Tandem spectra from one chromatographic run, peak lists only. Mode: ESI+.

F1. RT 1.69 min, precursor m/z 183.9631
84.9604 43
134.9989 43
135.9997 437
153.0096 82
154.0103 527
162.9938 87
163.9946 999
173.9790 61
182.0050 44

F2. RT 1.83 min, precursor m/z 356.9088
70.0511 47
90.9773 999
106.9508 92
117.9182 43
119.9646 49
183.1110 86
196.0457 46
220.9342 459
288.9211 388
341.6831 48

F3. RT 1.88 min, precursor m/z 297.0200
164.9302 999
177.0616 81
199.9912 76
200.0410 185

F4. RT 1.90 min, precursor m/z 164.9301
62.9827 269
86.0971 18
121.1054 11
164.9301 999

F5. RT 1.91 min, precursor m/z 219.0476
62.9826 71
82.9456 999
84.0815 519
90.9775 303
130.0863 312
159.0502 442
170.8999 49
177.0615 225
219.0479 262

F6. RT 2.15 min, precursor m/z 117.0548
69.0343 82
70.0659 290
71.0693 999
73.0292 144
99.0446 61

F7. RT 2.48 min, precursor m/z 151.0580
56.0505 518
57.0538 573
61.0116 257
62.0150 160
88.0304 79
102.0554 114
103.0587 297
104.0533 298
105.0570 999
134.0354 877

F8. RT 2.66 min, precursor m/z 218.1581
72.0816 999
73.0787 99
73.0850 649
75.9664 52
116.0710 153
117.0745 130
131.9868 60
151.9768 63
193.9871 58
218.1576 157

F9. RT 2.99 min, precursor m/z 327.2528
57.0708 999
109.1013 73
127.1119 280
327.2523 500

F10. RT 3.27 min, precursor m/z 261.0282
69.0707 56
86.0971 999
148.0603 152
174.9915 81
193.0028 170

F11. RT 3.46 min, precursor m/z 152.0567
56.9944 33
72.9560 32
84.9390 32
95.1181 38
107.9605 86
152.0567 999

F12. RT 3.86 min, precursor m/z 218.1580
70.0661 67
72.0816 999
73.0849 663
75.8897 55
75.9090 74
97.9562 69
103.9908 59
113.0598 60
172.1537 81
218.1578 120

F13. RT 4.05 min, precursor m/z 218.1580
55.0551 69
56.0585 48
72.0816 999
73.0849 598
218.1576 108

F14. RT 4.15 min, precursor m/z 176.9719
132.0448 47
132.0809 107
160.0757 999

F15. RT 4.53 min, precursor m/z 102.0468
56.0504 362
74.0081 44
74.0608 409
85.0293 90
97.0082 225
102.0469 999

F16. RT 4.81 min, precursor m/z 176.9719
75.9073 55
132.0805 135
160.0759 999

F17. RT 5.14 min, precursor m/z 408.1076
91.8819 55
134.9738 105
155.9520 57
180.0081 231
189.9931 183
203.9716 89
208.0029 999
232.0021 328
250.0141 129
290.0451 240

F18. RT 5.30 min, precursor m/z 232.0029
69.0707 86
70.0741 42
85.0290 44
86.0971 999
87.1003 788

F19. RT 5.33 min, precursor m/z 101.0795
55.0552 999
59.0500 319
83.0498 196
101.0793 172

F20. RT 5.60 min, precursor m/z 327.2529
57.0709 999
70.0662 220
71.0694 79
80.0273 71
109.1024 78
127.1122 291
131.9487 68
181.9366 67
214.1278 192
327.2513 531

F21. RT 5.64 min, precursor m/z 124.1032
106.0737 101
107.0769 999

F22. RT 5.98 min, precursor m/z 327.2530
57.0708 999
64.8968 52
70.0660 273
86.0254 56
109.1014 85
127.1116 271
184.1534 59
213.1232 69
214.1268 107
327.2534 346

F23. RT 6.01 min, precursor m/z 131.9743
86.0971 999
90.9036 150
97.0098 54
99.0039 59
121.9661 50
122.0192 171

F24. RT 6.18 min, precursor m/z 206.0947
119.0687 57
145.0843 109
146.0600 140
147.0634 499
160.0952 81
171.0635 44
189.0739 999

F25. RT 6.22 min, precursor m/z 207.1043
144.0811 46
146.0602 138
146.0875 65
147.0635 131
148.0663 341
189.0754 41
190.0764 999

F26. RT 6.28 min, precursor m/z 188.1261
118.0654 263
143.0731 45
144.0808 213
146.0600 999
170.0600 79

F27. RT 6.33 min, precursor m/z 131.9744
86.0971 999
90.9039 121
99.0035 52
122.0195 65
126.9616 45

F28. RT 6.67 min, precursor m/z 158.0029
97.0081 284
106.9927 150
125.0027 999

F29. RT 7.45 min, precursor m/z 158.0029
97.0081 331
106.9925 164
108.0861 41
125.0027 999

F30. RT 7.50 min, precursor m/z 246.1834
69.0708 59
86.0971 999
87.1004 639

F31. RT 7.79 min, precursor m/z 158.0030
97.0082 253
106.9926 150
125.0028 999

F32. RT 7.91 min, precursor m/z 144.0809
72.0816 88
80.9665 68
98.1053 71
116.9724 181
117.0716 67
144.0810 999

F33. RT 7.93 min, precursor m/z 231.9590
74.0246 96
78.9675 68
88.0400 625
89.0477 191
102.1235 91
106.9863 180
142.9109 82
151.9834 106
152.9912 999
170.8450 70

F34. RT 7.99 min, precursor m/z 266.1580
55.0551 104
56.0586 47
72.0816 999
73.0851 254
73.0885 41
81.9355 44
121.0844 82
166.0869 59
167.0894 84

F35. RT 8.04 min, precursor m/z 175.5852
69.0710 460
75.8940 319
98.0969 985
116.0706 392
130.0643 420
138.0219 545
146.8558 440
153.0842 999

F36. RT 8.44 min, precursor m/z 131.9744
72.0816 48
72.9379 60
86.0971 999
90.9039 222
97.0096 63
98.0080 55
99.0040 56
121.9663 102
122.0192 200
126.9246 88

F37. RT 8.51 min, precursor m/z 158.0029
97.0081 364
106.9923 175
125.0027 999

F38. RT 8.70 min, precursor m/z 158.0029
97.0082 298
106.9925 184
125.0027 999

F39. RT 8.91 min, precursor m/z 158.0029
97.0081 257
106.9924 158
125.0026 999

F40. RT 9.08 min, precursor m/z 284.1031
170.8351 46
223.1107 141
267.1001 999
284.1030 472

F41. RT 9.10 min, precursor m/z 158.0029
97.0082 423
106.9926 149
112.0760 193
125.0028 999

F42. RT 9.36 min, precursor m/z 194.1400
56.9658 21
81.0479 21
115.8488 24
133.9264 28
135.0441 91
149.0597 56
166.9993 28
167.9682 48
188.9247 105
194.1403 999

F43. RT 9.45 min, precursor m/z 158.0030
97.0081 367
106.9924 136
125.0027 999

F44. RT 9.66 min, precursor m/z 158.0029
97.0082 379
106.9926 163
125.0027 999

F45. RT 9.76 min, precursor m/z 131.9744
86.0971 999
90.9039 268
99.0037 45
108.9146 49
121.9665 54
122.0196 99
126.9247 56

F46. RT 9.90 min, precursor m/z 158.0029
97.0082 319
106.9926 158
125.0027 999

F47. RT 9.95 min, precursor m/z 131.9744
62.9299 54
72.9381 47
86.0971 999
90.9039 286
97.0101 64
99.0036 47
108.9143 54
121.9661 73
122.0193 123
126.9249 83

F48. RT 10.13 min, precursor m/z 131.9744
62.9299 46
86.0971 999
90.9037 241
92.0127 48
108.9145 56
121.9668 41
122.0193 89

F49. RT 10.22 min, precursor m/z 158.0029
97.0081 394
106.9925 201
125.0027 999

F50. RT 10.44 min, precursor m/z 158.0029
97.0082 348
106.9923 176
125.0027 999

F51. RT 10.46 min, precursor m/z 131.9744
62.9298 76
69.0708 58
86.0971 999
90.9039 343
97.0098 64
99.0038 76
108.9142 94
121.9664 86
122.0194 146
126.9244 110

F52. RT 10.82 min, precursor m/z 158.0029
78.9976 40
97.0080 400
106.9922 156
125.0027 999

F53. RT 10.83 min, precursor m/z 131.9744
62.9300 68
72.0816 43
86.0971 999
90.9037 335
99.0039 66
113.9636 45
121.9664 78
122.0197 142
125.9616 65
126.9246 72

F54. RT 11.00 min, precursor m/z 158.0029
92.0122 40
97.0082 459
97.0140 64
106.9922 162
125.0027 999

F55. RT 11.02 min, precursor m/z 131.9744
62.9300 41
86.0971 999
90.9038 303
99.0035 51
108.9140 52
122.0193 76
126.9246 64

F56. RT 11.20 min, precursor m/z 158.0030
97.0081 360
106.9922 184
125.0027 999

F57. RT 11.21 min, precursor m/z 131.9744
62.9300 67
86.0970 999
89.0024 46
90.9039 298
97.0099 79
108.9144 59
113.9636 51
121.9659 66
122.0194 136
126.9245 43

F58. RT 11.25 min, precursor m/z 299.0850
50.0130 48
170.8470 79
213.0483 131
255.0938 500
255.3110 58
299.0850 999

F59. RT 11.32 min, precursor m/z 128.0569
82.0659 213
86.0355 348
98.0586 74
101.8983 91
128.0567 999

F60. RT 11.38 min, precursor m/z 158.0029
97.0081 313
106.9924 124
125.0027 999

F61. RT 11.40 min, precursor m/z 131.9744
62.9299 75
75.9112 63
86.0971 999
90.9040 305
90.9482 63
99.0044 55
108.9145 60
121.9660 71
122.0195 103
126.9245 85

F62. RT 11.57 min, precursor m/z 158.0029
97.0081 336
106.9923 191
125.0027 999

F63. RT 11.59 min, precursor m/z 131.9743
62.9299 91
72.9377 61
86.0971 999
90.9037 256
97.0088 45
99.0039 70
108.9143 93
121.9666 68
122.0196 121
126.9244 115

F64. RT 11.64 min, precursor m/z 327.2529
57.0708 999
67.0551 84
78.9677 59
109.1017 146
127.1117 363
152.9507 62
155.9506 77
156.8110 51
177.9378 58
327.2520 553

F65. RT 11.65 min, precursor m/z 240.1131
57.0013 44
62.9358 41
75.9112 59
86.9235 43
92.0095 58
121.1418 47
170.8432 52
223.1102 999
240.1126 515

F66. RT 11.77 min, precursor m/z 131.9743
62.9298 71
75.9110 51
86.0970 999
90.9039 419
92.0107 74
97.0096 41
108.9143 66
121.9665 120
122.0194 95

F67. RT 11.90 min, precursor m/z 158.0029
97.0081 427
106.9924 204
125.0027 999

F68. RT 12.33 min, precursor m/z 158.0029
97.0083 300
106.9923 183
125.0027 999

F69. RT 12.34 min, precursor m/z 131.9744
62.9300 59
69.0708 46
75.9116 52
86.0971 999
90.9039 352
97.0098 83
99.0039 44
122.0194 133
126.9244 84
126.9613 45

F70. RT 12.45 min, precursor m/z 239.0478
75.9152 208
113.9637 270
161.1073 333
166.0687 216
167.0638 260
172.9520 268
190.9623 211
193.0160 502
195.0943 383
216.0318 999

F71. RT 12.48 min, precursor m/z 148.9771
56.9798 121
65.0394 211
121.0286 999
121.0375 155

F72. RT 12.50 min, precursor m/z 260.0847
86.0974 67
87.0751 118
129.0327 109
170.8545 67
178.1147 96
179.1229 790
213.0840 999
214.0921 97
216.0837 157
260.0849 217

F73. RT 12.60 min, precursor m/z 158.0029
97.0081 331
106.9923 131
125.0027 999

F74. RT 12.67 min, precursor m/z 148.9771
65.0395 313
91.0579 152
92.0101 295
121.0284 999
125.9617 184
148.9770 205

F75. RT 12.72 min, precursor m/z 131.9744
62.9299 75
75.8935 59
86.0971 999
90.9037 281
92.0098 89
97.0102 67
99.0037 82
121.9664 108
122.0193 161
126.9244 110

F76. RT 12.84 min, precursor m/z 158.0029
87.0923 61
97.0080 298
106.9921 150
125.0026 999

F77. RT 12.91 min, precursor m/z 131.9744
62.9299 125
69.0708 61
86.0971 999
89.9606 48
90.9039 348
97.0101 59
108.9146 86
121.9664 143
122.0195 158
126.9248 118

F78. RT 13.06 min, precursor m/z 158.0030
97.0082 290
106.9924 134
125.0027 999

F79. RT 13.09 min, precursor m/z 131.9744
62.9298 102
86.0971 999
90.9038 385
97.0101 109
98.0076 57
99.0040 98
108.9142 75
121.9662 83
122.0196 167
126.9248 86

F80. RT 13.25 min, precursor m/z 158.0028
97.0080 350
106.9925 184
125.0026 999

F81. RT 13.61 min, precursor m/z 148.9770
65.0393 308
67.0916 132
75.9103 127
75.9142 149
121.0285 999

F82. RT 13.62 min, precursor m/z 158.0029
92.0123 48
97.0081 320
106.9924 133
125.0026 999

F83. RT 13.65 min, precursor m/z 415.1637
57.9378 52
75.9131 65
119.9270 62
170.8479 73
170.9154 61
227.0596 252
245.0693 999
263.0797 845
339.7017 61
415.1663 462

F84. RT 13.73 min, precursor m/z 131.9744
62.9300 94
86.0972 999
90.9037 298
90.9486 105
92.0121 88
98.0078 86
108.9143 88
121.9667 88
122.0196 175
126.9250 97

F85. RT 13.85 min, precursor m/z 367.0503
91.0549 291
164.9999 999
166.9792 57
168.8704 54
183.0103 89
206.0270 90
238.0442 767
250.0164 202
282.0336 54
300.0449 91

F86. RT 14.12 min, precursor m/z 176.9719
130.0653 140
131.0687 999

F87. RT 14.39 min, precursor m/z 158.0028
97.0081 373
106.9924 134
125.0026 999

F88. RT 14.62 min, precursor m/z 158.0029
97.0082 384
106.9925 196
125.0027 999

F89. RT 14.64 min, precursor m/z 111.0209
55.0552 121
65.9590 67
69.9349 72
78.9950 745
88.0048 296
90.1037 58
97.0101 720
106.0154 153
111.0209 999

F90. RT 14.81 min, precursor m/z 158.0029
97.0081 332
106.9924 187
125.0027 999

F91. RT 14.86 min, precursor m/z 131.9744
62.9299 206
86.0971 999
88.0049 187
90.9040 471
97.0101 732
98.0079 215
106.0153 155
121.9665 132
122.0193 269
126.9242 93

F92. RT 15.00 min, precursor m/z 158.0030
97.0081 258
106.9926 172
125.0028 999

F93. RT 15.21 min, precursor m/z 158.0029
97.0082 408
106.9925 198
125.0027 999
158.0034 47

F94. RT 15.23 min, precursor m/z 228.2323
59.0404 50
86.0971 599
87.1002 386
92.0109 71
155.1626 218
183.1581 108
200.1838 182
219.1404 60
228.2324 999

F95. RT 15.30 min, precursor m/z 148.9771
75.9139 98
78.1000 64
92.0087 85
105.0340 999
121.0287 535
121.0370 76
121.0394 78

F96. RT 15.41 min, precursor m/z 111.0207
55.0552 99
78.9952 425
87.0045 87
88.0048 393
97.0100 999
106.0150 270
111.0209 682

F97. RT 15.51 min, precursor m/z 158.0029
92.0112 41
97.0082 363
106.9926 170
125.0028 999

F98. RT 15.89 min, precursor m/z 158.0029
78.9979 45
97.0081 351
106.9926 154
125.0027 999

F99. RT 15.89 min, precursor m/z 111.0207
75.9131 41
78.9953 364
88.0048 464
97.0101 999
106.0151 241
111.0210 511

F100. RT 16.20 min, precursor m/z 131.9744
62.9299 140
69.0710 86
86.0971 999
90.9039 464
97.0098 74
99.0041 99
100.0245 64
121.9664 135
122.0197 262
126.9245 148

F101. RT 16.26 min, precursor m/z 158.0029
97.0080 294
106.9924 141
125.0027 999

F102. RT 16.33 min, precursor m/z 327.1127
55.9353 79
57.0708 999
67.0550 90
90.9483 104
109.1015 165
127.1117 472
142.0077 181
146.0022 83
160.0176 78
257.2088 67

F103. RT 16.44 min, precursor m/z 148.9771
51.0242 131
65.0396 199
93.0336 174
105.0340 202
116.8355 138
121.0289 999
121.0362 197

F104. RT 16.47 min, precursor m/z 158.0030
97.0081 329
106.9921 154
125.0027 999

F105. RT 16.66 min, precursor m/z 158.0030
97.0081 348
106.9926 170
125.0027 999

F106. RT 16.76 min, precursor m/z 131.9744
62.9300 168
85.9158 59
86.0971 999
88.0047 130
90.9039 498
97.0098 199
99.0038 116
121.9664 171
122.0194 251
126.9248 172

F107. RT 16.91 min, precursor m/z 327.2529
55.9353 111
57.0708 999
72.9379 71
125.9613 84
127.1120 269
131.9867 165
207.0317 83
291.1973 130
322.1075 140
327.2521 539

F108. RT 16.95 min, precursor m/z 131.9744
62.9299 149
86.0972 999
90.9039 439
97.0100 81
98.0079 130
99.0037 87
108.9141 99
121.9666 151
122.0194 109
126.9243 128

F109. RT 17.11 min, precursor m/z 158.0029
97.0081 369
106.9920 102
125.0027 999

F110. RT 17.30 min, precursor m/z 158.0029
97.0082 387
106.9922 170
125.0027 999

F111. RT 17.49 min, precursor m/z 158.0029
75.9145 44
97.0081 328
106.9924 149
125.0026 999

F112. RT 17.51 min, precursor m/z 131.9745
62.9301 134
75.9143 63
86.0972 999
90.9039 545
97.0101 204
99.0039 83
108.9144 110
121.9669 204
122.0196 224
126.9244 107

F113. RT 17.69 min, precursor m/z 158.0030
97.0082 364
106.9923 160
125.0027 999

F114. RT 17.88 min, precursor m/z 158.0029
97.0082 386
106.9923 155
125.0027 999

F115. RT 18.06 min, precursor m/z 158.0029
97.0082 362
106.9924 141
125.0028 999
158.0032 44

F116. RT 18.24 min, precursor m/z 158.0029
97.0081 359
106.9923 142
125.0027 999

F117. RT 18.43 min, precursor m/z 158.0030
75.9139 49
97.0081 314
106.9923 203
125.0026 999

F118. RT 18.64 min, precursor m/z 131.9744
62.9300 159
64.8853 55
86.0971 999
90.9038 430
97.0096 135
99.0036 120
108.9143 114
121.9663 220
122.0196 226
126.9250 91

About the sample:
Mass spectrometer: Q Exactive
Sample: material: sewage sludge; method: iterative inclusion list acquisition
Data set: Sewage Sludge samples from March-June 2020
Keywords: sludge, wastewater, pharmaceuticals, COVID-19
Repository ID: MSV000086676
